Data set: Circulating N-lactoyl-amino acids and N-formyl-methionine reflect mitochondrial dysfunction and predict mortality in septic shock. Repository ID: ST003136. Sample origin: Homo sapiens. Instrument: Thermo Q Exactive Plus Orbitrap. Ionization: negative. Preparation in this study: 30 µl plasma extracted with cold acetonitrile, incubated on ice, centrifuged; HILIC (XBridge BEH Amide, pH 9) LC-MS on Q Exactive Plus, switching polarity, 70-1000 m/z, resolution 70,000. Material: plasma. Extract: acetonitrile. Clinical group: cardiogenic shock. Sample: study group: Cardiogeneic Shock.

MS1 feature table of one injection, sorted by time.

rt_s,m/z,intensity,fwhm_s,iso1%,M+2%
273,211.052,4.3e4,5,-,-
273,198.992,4.3e4,11,-,-
273,155.033,3.9e4,5,-,-
273,192.034,3.9e4,10,-,-
273,220.887,3.3e4,23,-,-
273,418.014,2.9e4,5,-,-
273,94.030,2.8e4,26,-,-
273,370.009,2.7e4,5,-,-
273,154.026,2.7e4,11,-,-
275,102.020,5.1e5,8,-,-
275,222.098,4.7e5,6,-,-
275,82.030,3.1e5,7,-,-
275,365.120,2.4e5,5,-,-
275,371.149,2.2e5,7,-,-
275,285.094,2.1e5,5,-,-
275,145.014,1.9e5,7,-,-
275,322.009,1.4e5,7,-,-
275,290.068,9.3e4,6,-,-
275,305.023,9.2e4,20,-,-
275,194.046,7.1e4,12,-,-
275,394.053,4.9e4,6,-,-
275,196.994,4.2e4,25,-,-
276,181.009,4.3e5,22,-,-
276,211.001,1.9e5,5,-,-
276,259.013,1.6e5,7,-,-
276,372.097,1.1e5,6,-,-
276,324.094,1.1e5,10,-,-
276,196.983,2.8e4,18,-,-
276,98.036,2.7e4,8,-,-
277,157.025,5.4e5,5,-,-
277,113.036,2.9e5,5,-,-
277,163.061,2.5e5,7,-,-
277,246.981,2.4e5,19,-,-
277,171.041,1.4e5,12,-,-
277,132.997,1.3e5,8,-,-
277,331.071,1.2e5,7,-,-
277,299.098,9.4e4,11,-,-
277,147.066,9.0e4,5,-,-
277,298.097,6.5e4,5,-,-
277,152.006,3.1e4,5,-,-
